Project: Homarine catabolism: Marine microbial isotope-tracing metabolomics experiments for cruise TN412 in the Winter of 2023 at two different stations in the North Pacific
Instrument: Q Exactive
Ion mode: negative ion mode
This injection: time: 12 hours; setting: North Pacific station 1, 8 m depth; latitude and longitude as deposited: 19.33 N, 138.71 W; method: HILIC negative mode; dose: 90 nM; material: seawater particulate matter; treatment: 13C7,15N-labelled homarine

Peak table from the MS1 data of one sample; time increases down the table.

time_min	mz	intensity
2.72	170.072	4.3e4
2.74	61.002	9.9e4
2.74	129.055	4.4e4
2.75	132.019	4.7e4
2.77	170.996	5.4e4
2.79	138.030	8.1e4
2.79	64.018	6.9e4
2.79	184.007	4.7e4
2.80	122.035	4.3e5
2.80	97.040	2.4e5
2.80	114.019	1.4e5
2.80	113.035	1.1e5
2.80	218.105	8.2e4
2.80	94.004	7.1e4
2.80	151.051	6.3e4
2.80	179.093	5.6e4
2.80	68.024	4.5e4
2.80	141.066	4.0e4
2.82	176.082	9.2e4
2.82	266.116	4.2e4
2.83	137.071	7.4e4
2.83	158.035	7.1e4
2.83	170.047	5.6e4
2.83	272.019	4.8e4
2.83	97.003	4.6e4
2.83	160.087	4.2e4
2.83	131.061	4.2e4
2.83	163.070	4.1e4
2.85	347.886	5.4e4
2.85	66.017	4.9e4
2.85	103.029	4.4e4
2.86	76.003	6.1e4
2.86	154.087	4.6e4
2.88	215.105	4.4e4
2.89	61.017	2.1e5
2.92	122.035	3.6e5
2.92	241.084	6.5e4
2.92	252.100	5.9e4
2.92	149.054	5.3e4
2.92	116.933	4.6e4
2.92	71.013	4.5e4
2.94	114.935	8.4e4
2.94	61.027	7.7e4
2.94	257.116	4.6e4
2.94	87.008	4.1e4
2.96	108.044	5.4e4
2.96	337.906	4.7e4
2.97	61.036	7.9e4
2.99	89.023	5.5e4
3.00	122.035	3.6e5
3.00	203.093	1.2e5
3.00	112.039	6.2e4
3.00	93.028	6.2e4
3.00	152.986	6.1e4
3.00	132.019	5.1e4
3.00	176.046	4.9e4
3.00	132.039	4.8e4
3.00	154.061	4.5e4
3.02	193.073	7.0e4
3.02	137.054	5.8e4
3.02	61.010	4.8e4
3.02	175.098	4.0e4
3.03	224.094	5.6e4
3.05	91.021	1.9e5
3.05	72.992	5.4e4
3.05	367.882	4.7e4
3.06	214.081	1.4e5
3.06	109.010	9.1e4
3.06	147.056	7.6e4
3.06	185.046	5.3e4
3.06	110.024	4.6e4
3.06	199.170	4.2e4
3.08	121.029	1.9e5
3.08	178.062	6.6e4
3.08	473.283	5.7e4
3.08	107.060	4.9e4
3.08	226.936	4.6e4
3.09	122.035	3.5e5
3.09	119.048	6.3e4
3.09	99.055	5.1e4
3.09	251.105	5.0e4
3.09	232.084	4.8e4
3.09	207.088	4.8e4
3.11	154.087	5.6e4
3.11	66.017	5.4e4
3.11	205.073	4.3e4
3.11	170.072	4.1e4
3.12	61.017	1.1e5
3.12	229.084	6.7e4
3.12	146.024	4.8e4
3.12	212.132	4.4e4
3.12	337.907	4.3e4
3.14	506.833	6.1e4
3.15	61.027	7.4e4
3.15	76.003	4.2e4
3.17	124.990	8.9e4
3.18	122.035	5.2e5
3.18	80.964	3.7e5
3.18	112.051	6.5e4
3.18	151.070	5.4e4
